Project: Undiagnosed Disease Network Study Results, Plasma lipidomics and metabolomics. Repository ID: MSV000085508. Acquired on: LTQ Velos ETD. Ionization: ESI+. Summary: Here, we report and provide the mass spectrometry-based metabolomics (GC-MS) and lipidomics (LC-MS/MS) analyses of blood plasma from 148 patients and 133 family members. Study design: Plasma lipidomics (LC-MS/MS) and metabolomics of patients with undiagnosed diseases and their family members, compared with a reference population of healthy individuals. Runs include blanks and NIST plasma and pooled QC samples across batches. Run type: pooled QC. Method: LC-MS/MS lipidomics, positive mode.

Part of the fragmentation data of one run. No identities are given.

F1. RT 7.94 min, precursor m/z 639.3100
337.0226 3
393.0849 4
394.0889 8
395.0910 7
525.1738 3
526.1829 16
527.1855 30
582.2448 29
583.2481 100
639.3103 16

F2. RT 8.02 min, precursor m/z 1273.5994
337.0217 4
393.0860 10
469.1156 3
525.1788 25
581.2420 100
637.3051 25

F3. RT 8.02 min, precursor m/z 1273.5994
525.2397 13
581.3142 38
637.3868 100

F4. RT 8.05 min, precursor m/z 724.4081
391.2871 22
445.6688 23
593.0981 31
621.4120 26
634.5429 26
637.4312 45
661.8643 25
665.4930 28
680.3770 32
689.5076 33
690.6171 38
705.6329 41
706.6396 65
707.5339 100

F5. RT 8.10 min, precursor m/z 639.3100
393.0862 5
394.0886 7
395.0908 7
526.1829 14
527.1855 29
582.2456 22
583.2484 100
639.3104 15

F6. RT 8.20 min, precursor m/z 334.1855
99.0852 26
101.0576 28
111.1091 17
113.0809 34
115.0918 19
123.0639 15
149.0216 28
167.1601 14
169.0669 22
171.1647 27
215.1064 14
299.2065 27
316.3042 69
317.1867 100

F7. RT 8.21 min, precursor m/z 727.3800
369.1816 11
557.2106 4
613.2686 34
669.3304 100
727.3840 43

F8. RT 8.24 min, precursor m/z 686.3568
123.0415 7
133.0855 12
184.0730 51
189.0306 6
195.0993 8
226.0616 13
230.0949 19
241.0621 9
245.0939 22
255.2297 8
386.2079 100
401.2076 73
457.1599 7
654.9417 6

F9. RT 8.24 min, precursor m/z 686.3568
386.3110 8
401.2037 6
651.3626 5
667.5247 4
668.6997 11
669.4245 100

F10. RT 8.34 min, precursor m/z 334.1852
97.0621 32
99.1348 25
101.0363 25
109.0924 19
113.0145 18
115.0892 18
157.1679 21
167.1952 13
169.1925 16
171.1360 19
274.3251 17
299.1805 23
316.2956 58
317.1529 100

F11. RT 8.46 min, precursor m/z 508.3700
104.0664 100
181.0347 5
184.1812 17
378.2730 4
431.3647 10
445.3381 4
448.4269 5
449.3216 15
472.4246 7
489.5743 20
490.3942 34
491.3272 8
497.3199 3
508.3656 38

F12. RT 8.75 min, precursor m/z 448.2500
97.1066 15
99.0434 22
109.0466 19
123.0868 17
141.1438 39
169.0132 22
289.1480 24
290.1911 33
318.2652 36
371.2280 15
413.2827 39
429.4044 27
430.3246 49
431.2261 100

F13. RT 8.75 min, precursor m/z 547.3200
146.9816 87
341.3043 36
342.3079 14
487.2783 100
488.2820 41

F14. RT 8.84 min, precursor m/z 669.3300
181.0259 17
245.0936 7
283.1092 12
313.1196 30
339.1719 3
369.1819 100
383.1977 3
501.1429 4
557.2059 54
613.2684 98
669.3303 46

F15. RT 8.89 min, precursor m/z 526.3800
184.0820 79
185.0805 33
186.0856 20
283.2884 3
506.5149 3
507.4477 26
508.4275 100
509.4062 35
526.3835 9

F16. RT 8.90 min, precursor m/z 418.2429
127.0783 9
275.1417 13
293.1966 8
331.3079 10
359.2052 18
361.1573 13
363.1794 17
373.3590 9
375.2750 8
383.4142 14
384.2575 6
400.4901 10
401.3177 100
402.2181 28

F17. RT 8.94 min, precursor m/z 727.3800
353.1664 22
367.2377 24
397.2764 23
409.2526 25
483.2850 27
497.3407 31
597.2299 100
639.3472 39
653.4343 26
667.3883 49
669.4033 56
708.8469 32
709.4849 65
710.5276 29

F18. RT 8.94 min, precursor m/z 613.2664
181.0256 8
189.0307 5
227.0465 6
245.0933 9
283.1089 12
313.1191 100
369.1816 26
501.1427 8
557.2053 70
613.2671 26

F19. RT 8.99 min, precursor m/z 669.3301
181.0257 17
245.0933 8
283.1089 11
313.1193 31
369.1817 100
383.1975 4
501.1438 4
557.2056 55
613.2680 93
669.3297 45

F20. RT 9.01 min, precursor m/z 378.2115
97.0332 33
98.9922 45
101.1224 18
113.0455 27
115.0842 37
123.0906 25
141.0683 21
157.1360 46
248.0943 26
318.1245 19
343.2455 21
359.3464 32
360.3490 100
361.2618 85

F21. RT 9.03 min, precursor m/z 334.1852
97.0881 32
99.0905 18
101.0456 30
109.0949 18
115.0151 18
149.1454 13
157.0927 12
167.0158 9
169.1129 21
171.1089 17
274.2464 11
299.2135 16
316.1914 44
317.1126 100

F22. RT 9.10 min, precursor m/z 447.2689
99.0516 18
124.9795 30
141.1565 25
157.0620 18
163.0904 43
169.1332 28
181.0513 17
290.1091 17
311.3157 31
318.2180 26
413.2069 24
429.3754 35
430.3302 43
431.3085 100

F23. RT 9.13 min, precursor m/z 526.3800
104.1066 39
105.1098 12
184.0730 100
185.0766 32
186.0774 20
507.3636 7
508.3655 9
526.3763 21

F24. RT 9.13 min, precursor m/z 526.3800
184.0888 22
185.0851 6
507.3834 100
508.3041 21

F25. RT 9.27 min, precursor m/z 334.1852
97.0500 19
100.9597 34
109.0315 16
113.0891 27
115.0888 22
123.0931 14
141.0018 13
149.1821 23
167.0924 15
169.0564 26
171.1448 38
215.2234 22
316.2401 75
317.1083 100

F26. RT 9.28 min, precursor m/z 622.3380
339.3142 5
340.2953 9
341.2465 10
481.3854 6
503.3609 12
506.3535 11
561.4523 5
562.3779 100
563.3239 14
564.4261 5
603.4911 10
604.4913 23
605.4247 16
613.1667 8

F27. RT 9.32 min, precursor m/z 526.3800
104.1067 39
105.1098 15
184.0730 100
185.0766 39
186.0776 26
199.1323 6
283.2621 8
297.1248 3
298.1281 3
508.3659 13
526.3765 31

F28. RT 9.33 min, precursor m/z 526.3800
184.0679 24
185.0686 9
186.0960 5
506.4131 4
507.4298 38
508.4082 100
509.3941 14

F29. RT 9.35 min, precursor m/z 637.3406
165.0308 12
241.0620 6
297.1246 11
353.1871 98
393.0862 3
525.1533 4
525.2213 22
581.2010 8
581.2830 93
637.3411 100

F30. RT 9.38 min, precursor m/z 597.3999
123.0413 12
137.0572 5
181.0835 5
195.0987 5
209.0784 4
219.1739 100
237.1100 5
295.1513 5

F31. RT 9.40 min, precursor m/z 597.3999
219.1817 100
295.1678 3
353.1711 4
409.1723 4
467.2862 7
509.3116 4
521.3732 3
523.4717 4
524.3076 4
537.3654 7
539.2451 9
578.4849 5
579.5024 25
580.4274 18

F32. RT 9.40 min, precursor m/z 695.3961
97.0644 13
115.0746 9
123.0411 26
181.0826 11
184.0726 10
193.0827 8
207.0988 8
209.0782 10
223.0935 10
295.1536 8
321.2101 19
353.1862 15
581.2772 29
637.3394 100

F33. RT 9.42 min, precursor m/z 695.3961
365.1645 5
413.2310 4
507.3432 6
565.1797 16
607.4619 6
619.3693 4
621.4879 7
634.4513 5
635.3427 17
637.3510 100
651.3867 4
659.4294 15
677.4638 22
678.5592 7

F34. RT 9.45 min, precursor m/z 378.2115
97.0574 36
99.0358 55
101.0997 22
111.1307 18
113.1403 40
115.0277 40
123.0664 31
156.9920 30
248.2006 38
318.2786 42
343.3198 31
359.2827 28
360.3187 100
361.2471 81

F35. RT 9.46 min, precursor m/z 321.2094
123.1481 5
179.1992 5
191.1385 4
193.1998 6
233.2262 9
261.2281 20
263.2020 10
275.3037 15
277.1776 5
279.2735 9
285.2039 10
302.2595 5
303.2530 100
304.2400 7

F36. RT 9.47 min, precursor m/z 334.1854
97.1273 37
99.1386 23
109.0615 20
111.0823 21
113.1058 24
115.0716 19
123.1419 22
149.0895 21
169.0902 32
171.1098 23
215.1830 22
299.1481 23
316.1954 73
317.1459 100

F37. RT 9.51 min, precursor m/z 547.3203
309.3030 12
417.2407 17
459.3092 17
485.4626 10
487.3233 63
488.3116 23
489.3384 12
501.3827 8
503.2016 9
511.4885 11
512.3472 9
528.4243 23
529.3976 100
530.3531 31

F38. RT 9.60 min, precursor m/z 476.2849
283.2979 64
347.3271 6
389.3668 8
417.3048 13
419.3431 11
421.3277 5
431.4157 9
433.3528 5
441.4551 27
442.3965 7
458.5615 15
459.3863 100
460.2939 37
468.0813 6

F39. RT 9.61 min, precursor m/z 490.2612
361.3455 7
391.2715 6
403.4396 13
419.3507 6
431.4182 14
433.2911 11
445.4736 8
447.2782 6
455.3771 9
456.3212 10
472.5738 20
473.4026 100
474.3813 28
482.9125 10

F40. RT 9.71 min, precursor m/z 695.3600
365.2837 16
449.3357 17
451.2062 23
507.3846 20
509.2746 23
565.4268 50
607.5352 21
621.4735 25
635.4374 64
637.5494 43
651.5312 16
659.4634 21
677.4534 100
678.5615 26

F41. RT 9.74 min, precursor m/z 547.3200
309.2995 20
417.3454 19
443.2996 6
447.2932 7
459.4447 15
485.5335 6
487.2943 31
489.4208 14
503.4183 7
511.4358 11
512.4376 8
528.5215 23
529.5259 100
530.4017 34

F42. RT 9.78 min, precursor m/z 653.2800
329.0964 9
385.1593 4
409.0629 7
541.1566 34
597.2186 100
653.2815 76

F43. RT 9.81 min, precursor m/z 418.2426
127.0834 12
275.0729 16
293.2103 7
307.2591 8
331.3880 11
359.1682 17
361.4271 15
363.2560 24
373.3849 11
375.3182 7
383.2657 11
400.2814 8
401.3213 100
402.2864 29

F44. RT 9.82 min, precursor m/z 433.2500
283.2755 100
303.1814 6
313.3199 7
319.0851 6
321.0111 11
345.0418 6
373.1679 11
375.2733 8
387.3493 10
397.3032 10
398.3453 6
414.4015 15
415.3500 95
416.3288 50

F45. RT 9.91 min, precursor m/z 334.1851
97.0543 32
99.0960 19
101.0862 21
109.0374 18
113.0899 22
115.1022 26
149.1193 20
157.1653 24
169.1657 19
171.1661 28
215.2536 17
299.2490 23
316.1960 74
317.1534 100

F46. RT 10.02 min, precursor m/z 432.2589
275.1022 6
283.3500 11
303.3430 5
320.9648 9
322.9899 7
373.1611 10
375.3373 10
387.3842 7
397.3721 11
398.3126 5
405.3996 5
414.4257 7
415.3643 100
416.3546 54

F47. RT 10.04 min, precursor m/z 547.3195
309.3315 8
417.2005 19
433.2943 8
459.3542 11
471.3817 7
487.2896 26
488.4329 7
489.3625 13
503.3700 8
511.3408 7
512.3526 12
528.5146 26
529.4258 100
530.3709 38

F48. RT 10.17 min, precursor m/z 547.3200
309.2961 7
344.9402 6
417.2748 17
447.2458 7
459.3928 13
487.2515 22
488.3597 6
489.2178 13
503.3810 6
511.5432 15
512.3448 8
528.3882 24
529.3949 100
530.4175 33

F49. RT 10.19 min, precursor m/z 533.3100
343.3526 6
403.2895 14
445.4377 11
473.2585 41
474.3796 16
475.2885 15
487.5080 7
497.5190 31
498.3572 6
514.5215 18
515.4558 100
516.3428 17
521.9540 7
524.8442 24

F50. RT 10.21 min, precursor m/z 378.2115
95.0785 22
97.0637 34
99.0529 61
111.1384 23
113.0101 32
115.1495 46
123.0366 34
141.1068 29
157.0901 46
248.2064 37
318.1525 26
343.2053 28
360.3530 100
361.1668 80

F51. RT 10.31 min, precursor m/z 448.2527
99.0875 9
141.1201 17
157.1640 6
169.1866 13
289.1808 7
290.2404 10
294.3414 100
318.1872 14
371.2638 7
403.2593 10
413.2958 14
429.4108 14
430.3401 20
431.2384 45

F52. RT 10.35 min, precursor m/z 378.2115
97.0975 39
99.0633 44
101.1080 18
111.1180 21
113.1164 43
115.1511 40
123.0705 18
141.1429 30
157.0167 45
248.1953 27
318.2614 22
343.1928 19
360.2855 76
361.2020 100

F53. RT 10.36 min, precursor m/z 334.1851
97.1230 33
99.1261 31
101.1132 39
109.0814 19
113.1125 25
115.1292 22
123.1020 17
149.0561 19
157.1420 27
169.1865 30
171.2081 28
299.1977 14
316.2325 55
317.1554 100

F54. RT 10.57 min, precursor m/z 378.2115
97.1017 59
99.0713 48
101.0305 23
113.0285 29
115.1525 42
123.0739 29
141.1413 31
157.0430 28
164.9460 16
248.1638 51
343.2070 18
359.4203 29
360.3110 100
361.2695 77

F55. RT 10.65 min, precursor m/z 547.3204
417.3177 16
419.4279 5
459.2809 8
485.4916 4
487.2382 19
488.4402 5
489.4631 12
501.4141 5
503.2963 8
511.4893 10
512.3439 9
528.6067 32
529.4697 100
530.4355 39

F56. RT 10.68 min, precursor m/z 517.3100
311.2646 9
329.3017 9
387.3301 17
429.3890 18
443.3333 10
457.3911 23
459.3163 15
471.4916 12
473.3734 10
481.4696 10
482.3845 9
498.6971 13
499.4426 100
500.3865 34

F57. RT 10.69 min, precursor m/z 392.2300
97.1161 24
99.0432 29
115.1427 23
123.1435 14
149.0615 45
150.1002 24
157.0904 30
167.1147 18
279.2169 21
280.2455 47
357.2386 30
373.3885 33
374.3367 81
375.1800 100

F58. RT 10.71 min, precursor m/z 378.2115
97.0787 46
99.1000 42
113.0997 35
115.1004 39
141.1439 14
157.1578 32
171.1834 10
248.1730 39
318.2899 17
342.6512 17
343.3674 14
359.3518 14
360.2932 100
361.2740 93

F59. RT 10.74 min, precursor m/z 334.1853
97.1276 26
101.0720 20
109.0898 16
111.0895 14
113.1187 17
115.1000 13
149.1316 17
157.1743 16
169.1392 18
171.1565 22
298.3381 9
299.2751 20
316.1864 46
317.2362 100

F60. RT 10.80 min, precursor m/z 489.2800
359.2469 12
377.2574 12
401.2945 21
415.2746 12
429.2686 32
431.3546 23
443.3588 17
445.1682 11
453.3824 26
454.3552 16
470.5395 35
471.3671 100
472.3611 65
480.7967 64

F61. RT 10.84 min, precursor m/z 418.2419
122.9985 8
127.1176 12
275.2166 13
293.3598 11
331.3896 9
359.3271 11
361.2729 12
363.3087 22
373.3611 9
383.4315 13
384.2375 7
391.3787 7
401.4521 100
402.2567 27

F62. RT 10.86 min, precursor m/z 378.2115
97.1231 36
99.0478 59
101.0867 27
111.1088 26
113.0992 32
115.0659 44
141.1196 30
157.1380 43
171.1574 21
248.1726 49
318.0952 33
343.1448 16
360.2829 100
361.1967 70

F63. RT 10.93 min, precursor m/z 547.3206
295.3027 5
359.3099 5
417.2596 14
459.3750 13
485.4613 6
487.3054 14
489.4018 15
501.3616 7
503.4214 7
511.3993 10
512.2984 8
528.4410 19
529.4264 100
530.3185 30

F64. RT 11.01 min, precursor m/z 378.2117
99.1326 45
101.1029 20
113.1486 24
115.1250 36
123.0608 38
141.1274 29
156.9873 41
262.2574 15
290.2548 16
318.2436 25
343.2318 18
359.3901 26
360.2727 100
361.1739 77

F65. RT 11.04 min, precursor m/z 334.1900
97.0888 24
109.0611 14
111.1501 12
115.1230 18
149.1045 9
155.1250 10
157.1148 22
169.1760 24
171.1778 21
215.1382 24
274.1769 12
299.1740 22
316.2824 36
317.2297 100

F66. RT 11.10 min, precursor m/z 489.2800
317.0461 8
359.2547 9
377.0684 15
401.2861 12
415.2430 9
429.2573 14
431.1171 15
443.3428 10
445.3728 9
453.3984 13
454.4407 6
471.3977 100
472.4452 38
480.9212 24

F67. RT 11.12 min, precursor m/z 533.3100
403.2599 17
445.2891 11
457.4425 8
459.1657 6
473.4013 22
474.6740 8
475.3457 11
489.3526 6
497.4651 21
498.3274 9
514.7039 15
515.4650 100
516.3629 25
524.8484 17

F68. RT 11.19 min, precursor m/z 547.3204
122.9535 5
347.1902 7
417.2935 17
433.4543 6
459.4445 9
487.3923 23
489.2540 15
501.4614 8
503.3430 8
511.5109 10
512.4030 9
528.5555 18
529.4846 100
530.3425 41

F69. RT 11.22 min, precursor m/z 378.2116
97.1295 42
99.0497 67
101.1164 33
111.1312 20
113.1180 34
123.0985 31
141.1757 31
157.1140 49
248.2264 29
318.3957 21
343.2986 28
359.3873 24
360.3531 100
361.1880 71

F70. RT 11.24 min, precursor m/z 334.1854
101.0565 24
113.0804 22
123.0594 14
125.1471 8
149.0860 16
157.1479 13
167.0180 9
169.1381 17
171.0906 23
215.1468 9
274.2931 13
299.2139 17
316.2838 59
317.2230 100

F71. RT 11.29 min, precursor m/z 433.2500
293.2529 7
313.3424 15
321.0072 10
322.9779 13
333.3143 6
345.3270 13
373.2807 13
375.3992 13
387.3168 13
389.3380 7
397.2558 10
398.2802 13
415.2355 100
416.2885 67

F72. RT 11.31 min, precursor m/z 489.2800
317.0739 17
335.2541 9
359.3056 12
377.1412 30
401.3227 12
429.2737 13
431.3947 11
445.4481 11
453.3868 11
454.3030 9
470.4517 12
471.3793 100
472.2992 40
480.9012 30

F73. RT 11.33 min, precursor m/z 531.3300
255.0774 9
401.2191 26
443.2765 20
457.2148 9
471.1436 26
473.2059 21
475.3611 31
485.5249 10
487.3469 11
495.4188 26
496.3719 17
512.4792 17
513.3876 100
514.3617 36

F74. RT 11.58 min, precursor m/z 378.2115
97.1171 24
98.9936 35
101.1229 20
113.0755 23
115.1246 27
123.1362 16
141.0580 21
157.0405 24
248.2229 20
318.0242 20
359.3060 27
360.3196 100
361.1509 53
378.2130 34

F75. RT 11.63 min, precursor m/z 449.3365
291.2173 7
319.2093 7
335.2185 13
349.1714 9
361.4313 14
387.2913 5
389.2172 28
391.2965 15
403.3709 10
405.3427 6
413.3703 14
431.2944 100
432.2851 25
449.3312 53

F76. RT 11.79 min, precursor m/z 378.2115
97.1106 30
99.0624 63
101.0962 19
112.9798 26
115.1021 37
123.1641 21
141.0359 29
157.0490 48
248.2508 45
289.3103 13
318.2467 20
359.3083 13
360.3610 100
361.0876 71

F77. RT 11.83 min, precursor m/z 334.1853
101.1239 25
109.1432 17
111.1314 15
115.1402 24
123.0643 17
149.0913 22
157.1178 25
169.2020 25
171.1757 27
257.1929 12
274.1056 19
299.2718 26
316.2209 76
317.2235 100

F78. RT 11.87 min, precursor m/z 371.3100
111.0430 10
129.0343 38
147.0420 30
241.1790 33
259.1829 100
268.2432 4
283.0998 3
311.3046 3
353.1965 16
354.1975 3

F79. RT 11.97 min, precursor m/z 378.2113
95.0622 20
97.1325 26
99.0923 56
111.0999 27
113.0901 39
115.0828 35
123.0980 33
141.1471 30
157.2052 44
248.2205 31
318.2115 24
343.2767 21
360.3396 100
361.2352 74

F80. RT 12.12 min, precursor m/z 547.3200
417.3182 17
433.3593 5
459.3410 13
471.4619 7
485.4366 6
486.3763 6
487.4266 16
489.4536 16
501.4283 6
511.3698 15
512.3845 10
528.5384 20
529.4683 100
530.4769 40

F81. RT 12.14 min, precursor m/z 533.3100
403.2573 17
405.4540 9
445.3697 14
471.4664 10
473.3112 22
475.2453 27
487.4918 14
497.5494 31
498.4205 11
514.5980 25
515.4688 100
516.3122 35
521.9521 8
524.9684 40

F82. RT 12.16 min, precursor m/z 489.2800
317.1304 48
335.1775 20
359.2135 10
377.1480 55
401.3383 11
429.1876 21
433.2493 14
443.5395 9
445.2460 9
453.4181 9
470.4514 15
471.4047 100
472.3658 36
480.8768 49

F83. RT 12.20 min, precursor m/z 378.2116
95.1337 24
99.0362 55
111.1020 24
113.0302 36
115.1323 40
141.1036 23
157.1420 39
248.1054 37
318.1262 35
332.2601 16
343.1719 16
359.4036 26
360.2914 99
361.1955 100

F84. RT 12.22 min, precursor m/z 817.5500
219.1442 8
575.6387 5
576.2934 81
632.2757 100
688.3083 20

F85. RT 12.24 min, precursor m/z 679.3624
330.8495 22
365.2845 41
397.3722 26
449.3319 25
479.3365 29
491.2614 31
507.3686 21
549.4056 45
591.2937 28
605.4997 34
619.6423 43
633.4030 25
661.4783 100
662.5905 37

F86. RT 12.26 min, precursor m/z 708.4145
493.3690 12
520.5551 11
522.4832 14
578.4224 19
621.3533 100
622.8283 15
647.6541 13
648.3983 32
650.5298 24
663.3884 20
673.4744 25
689.6017 25
690.5795 86
691.6105 42

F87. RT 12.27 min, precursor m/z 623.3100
147.1167 7
148.1200 4
189.1636 2
244.9970 7
295.1089 3
296.1125 3
321.0278 3
377.0905 7
378.0945 6
433.1533 40
434.1566 63
435.1591 11
566.2499 3
623.3154 100

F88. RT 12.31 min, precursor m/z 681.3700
409.1549 15
437.2526 16
479.3152 15
493.3362 29
551.3238 41
567.4586 19
593.3240 22
607.4420 19
621.3641 73
622.3526 100
623.3566 18
662.6071 23
663.4597 63
664.3990 22

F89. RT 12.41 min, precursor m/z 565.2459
241.2795 4
271.1616 10
279.1812 6
335.2660 17
435.3654 3
453.2783 6
477.3870 4
505.4334 7
507.2783 6
509.2472 100
546.7755 11
547.4678 33
548.4240 12

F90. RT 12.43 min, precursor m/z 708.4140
463.3828 20
577.3863 27
578.3414 48
619.6085 16
620.5323 17
621.4682 18
648.4294 40
650.3992 72
663.5826 28
672.4911 18
673.4921 39
689.6707 36
690.5604 88
691.4523 100

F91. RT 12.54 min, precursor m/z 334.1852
97.1183 34
101.1372 33
109.1481 14
113.1285 26
115.0779 22
123.1543 15
149.0966 15
157.0592 21
169.1557 24
171.0360 27
215.1270 16
299.1863 23
316.2152 75
317.1886 100
